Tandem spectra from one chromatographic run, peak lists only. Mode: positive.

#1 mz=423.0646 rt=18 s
strong (>30%): 203.0529 365.1054
medium (5-30%): 185.0413 204.0571 366.1078
weak (<5%): 186.0483 221.0596 367.1106

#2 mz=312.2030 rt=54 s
strong (>30%): 163.1227 217.1347 235.1452 253.1554 312.2029
medium (5-30%): 147.0941 149.0600 162.1176 175.1227 189.1401 191.1182 205.1350 218.1342 222.1706 236.1486 254.1561 260.1407 277.1647 278.1478 295.1780
weak (<5%): 105.0350 121.0775 148.0990 161.1056 163.0850 164.1229 165.1054 176.1273 177.1002 201.0083 223.1781 255.1623 261.1443 270.1796 294.1932

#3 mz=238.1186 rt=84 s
strong (>30%): 178.0874 179.0718
medium (5-30%): 105.0700 115.0528 132.0790 133.0647 134.0698 142.0694 160.0750 161.0622 162.0675 203.0790
weak (<5%): 103.0550 117.0583 118.0674 120.0788 149.0580 161.0884 178.0400 180.0795

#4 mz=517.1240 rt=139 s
strong (>30%): 339.0737 357.0847
medium (5-30%): 219.0181 237.0288 358.0896 471.1192 472.1225 489.1304
weak (<5%): 201.0079 255.0501 456.1483 517.1196

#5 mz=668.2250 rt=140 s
strong (>30%): 452.1454 622.0294
medium (5-30%): 121.0646 245.0660 339.0754 357.0860 386.1211 453.1496 471.1163 489.1255 540.0034 623.0356
weak (<5%): 115.0388 133.0487 236.0612 317.0929 358.0894 383.1094 407.1296 472.1237 490.1286 558.0181

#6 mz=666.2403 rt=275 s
strong (>30%): 622.0255
medium (5-30%): 97.0296 207.0652 220.0598 238.0709 331.0790 400.1217 544.1688 545.1683 623.0340
weak (<5%): 147.0407 321.0970

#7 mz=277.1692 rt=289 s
strong (>30%): 105.0690 277.1697
medium (5-30%): 79.0547 106.0741 130.0604 147.0444 173.1049 186.0941 186.1156 187.1166 275.1624

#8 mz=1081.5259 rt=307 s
strong (>30%): 1081.5171
medium (5-30%): 231.0865 361.0783 743.4328
weak (<5%): 153.0570

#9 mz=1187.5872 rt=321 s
strong (>30%): 153.0541 231.0861
medium (5-30%): 111.0436 171.0654 213.0747 232.0898 437.3456
weak (<5%): 129.0538 147.0658 154.0566 377.1466 419.3324 438.3470 455.3526 473.3648 631.3824

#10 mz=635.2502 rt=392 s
strong (>30%): 473.1969 635.2496
medium (5-30%): 228.9768 298.9844 316.9924 337.2050 455.1918 458.1144 474.1985 475.1916 491.2119 492.2127
weak (<5%): 154.9438 172.9520 373.0231 417.1699 561.2100

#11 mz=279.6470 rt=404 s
strong (>30%): 125.0000 184.0731
medium (5-30%): 86.0969 98.9845 104.1080 112.9904 131.0023 136.9323 139.0324 143.0078 149.0119 154.9427 162.9451 166.0628 172.9529 180.9584 181.0255 190.9633 198.9676 216.9777 240.1005
weak (<5%): 95.0863 110.9761 118.9207 128.9857 133.9890 146.9982 148.0376 165.0087 181.9658 217.0702 217.9822 228.9781 239.0979 257.1084 258.0421

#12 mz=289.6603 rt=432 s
strong (>30%): 86.0961 104.1057 131.0012 184.0726 214.9394 216.9791
medium (5-30%): 125.0002 136.9288 149.0125 150.0353 154.9422 167.0249 172.9483 180.9593 181.0183 185.0770 190.9620 196.9328 198.9662 210.9683 224.1030 228.9766 232.9515 237.9949 240.0132 240.1001 252.9507 254.9917 256.0045 258.0203 270.9640 274.0137 275.0198

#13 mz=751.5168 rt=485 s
strong (>30%): 751.5180
weak (<5%): 184.0737 205.1090 247.2051 291.2332 337.2017 493.3820

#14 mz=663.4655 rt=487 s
strong (>30%): 663.4660
medium (5-30%): 184.0741 622.0348
weak (<5%): 247.2072

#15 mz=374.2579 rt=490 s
strong (>30%): 337.2052
medium (5-30%): 95.0851 109.1020 131.0013 149.0125 167.0236 197.1194 206.1224 263.2381 319.1939 338.2106 355.2159 374.2570
weak (<5%): 81.0694 98.9745 105.0707 107.0839 112.0277 123.1165 133.1021 135.1195 147.1185 151.1448 161.1323 223.0480 245.2229 320.1981 321.2127 337.2746 339.2066 356.2194 360.2208

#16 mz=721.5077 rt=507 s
strong (>30%): 721.5091
medium (5-30%): 184.0739
weak (<5%): 577.5147 719.4902

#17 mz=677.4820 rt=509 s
strong (>30%): 677.4807
medium (5-30%): 184.0745 350.2567 350.7615
weak (<5%): 231.1445

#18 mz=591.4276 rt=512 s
strong (>30%): 411.3645 412.3649 589.4263
weak (<5%): 413.3727 429.3833

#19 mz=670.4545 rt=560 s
strong (>30%): 670.4563
medium (5-30%): 283.2658 667.4037
weak (<5%): 263.2366 575.5092 668.4047

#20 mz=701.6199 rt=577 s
strong (>30%): 184.0733 384.3278 401.3546 665.5993
medium (5-30%): 355.3031 385.3318 402.3558 666.6016 698.4660 698.9761 699.4713 699.9721
weak (<5%): 105.0722 117.0700 131.0832 173.1356 300.2406 356.2974 367.3032 386.3360 403.3634 601.5180 603.5318 667.6085

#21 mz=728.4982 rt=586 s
strong (>30%): 277.2164 589.4847 728.4973
medium (5-30%): 151.1107 184.0751 278.2241 313.2755 320.2553 351.2530 590.4827 591.4987
weak (<5%): 105.0673 149.1366 155.0121 157.0980 161.1339 179.1427 231.2104 282.2803 295.2289 337.0999 337.2774 589.3697 599.4269 629.4742

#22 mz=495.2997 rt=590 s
strong (>30%): 495.3004
weak (<5%): 184.0784

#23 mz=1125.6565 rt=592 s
strong (>30%): 1125.6549
weak (<5%): 163.0578 337.2737 338.2792 339.2935 431.1928 440.1798 571.3119 599.5061 600.5046 617.5135 618.5149 619.5098 845.4105 846.4255

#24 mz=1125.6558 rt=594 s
strong (>30%): 1125.6550
weak (<5%): 163.0599 335.2574 337.2753 338.2761 599.4988 601.5153 845.4208 846.4151 847.4351

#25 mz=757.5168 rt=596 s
strong (>30%): 757.5199
medium (5-30%): 184.0737 601.5217 615.5021 755.4499
weak (<5%): 109.1001 151.1483 157.1265 175.1299 179.1427 261.2214 263.2394 337.2714 505.3297 563.3778 602.5132 616.5016 617.5112 618.5089 755.5164

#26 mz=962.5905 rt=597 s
strong (>30%): 962.5911
medium (5-30%): 683.3609
weak (<5%): 184.0734 681.3495 682.3489 684.3633 799.5397

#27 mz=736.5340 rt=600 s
strong (>30%): 736.5344
weak (<5%): 482.3156 574.4907 575.5031 592.5017

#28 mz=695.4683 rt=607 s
strong (>30%): 262.2538
medium (5-30%): 250.2551 263.2578 280.2632 516.4825 518.4941 519.4974 597.4848 598.4940 680.5468
weak (<5%): 245.2316 251.2594 256.2660 488.4828 500.4856 501.4917 599.5016 601.5171 681.5512

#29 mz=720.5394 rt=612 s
strong (>30%): 720.5398
weak (<5%): 184.0753 429.3744 537.5037 718.8124

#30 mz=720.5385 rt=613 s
strong (>30%): 720.5397
weak (<5%): 184.0719 577.5180 718.5669 718.8273

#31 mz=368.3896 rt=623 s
strong (>30%): 368.3907
medium (5-30%): 144.1384
weak (<5%): 102.0940

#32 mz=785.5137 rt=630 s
strong (>30%): 785.5122
medium (5-30%): 184.0726
weak (<5%): 87.0420 185.0771 533.3370 547.4736 591.3748 649.4130 762.5146 763.0171

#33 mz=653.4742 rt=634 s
strong (>30%): 653.4760
medium (5-30%): 317.2092 318.2144 373.2360
weak (<5%): 337.2769 358.3076 374.2377 384.3280

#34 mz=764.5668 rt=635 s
strong (>30%): 764.5652
weak (<5%): 764.1872 764.3860

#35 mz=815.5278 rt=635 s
strong (>30%): 815.5322
medium (5-30%): 184.0728
weak (<5%): 377.2644 417.2476 533.3297 791.5306 792.0311 813.5747

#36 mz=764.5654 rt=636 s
strong (>30%): 764.5652
weak (<5%): 482.3100

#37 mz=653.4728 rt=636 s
strong (>30%): 653.4745
medium (5-30%): 317.2094
weak (<5%): 318.2080 337.1132 337.2787 373.2398 429.3725

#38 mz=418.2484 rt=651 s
strong (>30%): 151.0752 416.3674
medium (5-30%): 150.0677 152.0805 191.1078
weak (<5%): 122.0708 123.0801 135.0833 164.0838 177.0891 192.1112 205.1228

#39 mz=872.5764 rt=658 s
strong (>30%): 872.5764
weak (<5%): 87.0447 157.1212 175.1329 177.1173 184.0723 200.1190 203.1284 417.2459 475.2912 533.3309 534.3297 591.3735 599.5148 649.4118 650.4143 707.4615 708.4578 765.4996 766.4948 823.5382 849.5775 850.0753 850.5822 870.1091 870.5956

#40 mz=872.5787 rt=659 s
strong (>30%): 872.5759
weak (<5%): 87.0441 157.1230 200.1201 287.1827 417.2459 418.2430 475.2881 533.3304 591.3732 649.4211 650.4258 707.4698 708.4625 765.5037 823.5172 849.5701 870.0892 870.6017

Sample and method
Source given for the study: food metagenome
MS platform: maXis
Sample: method: C18 reverse phase, positive ESI, maXis Impact HD; extract: ethanol-water; material: food
Title: GFOP - Food - Plate1-26;28
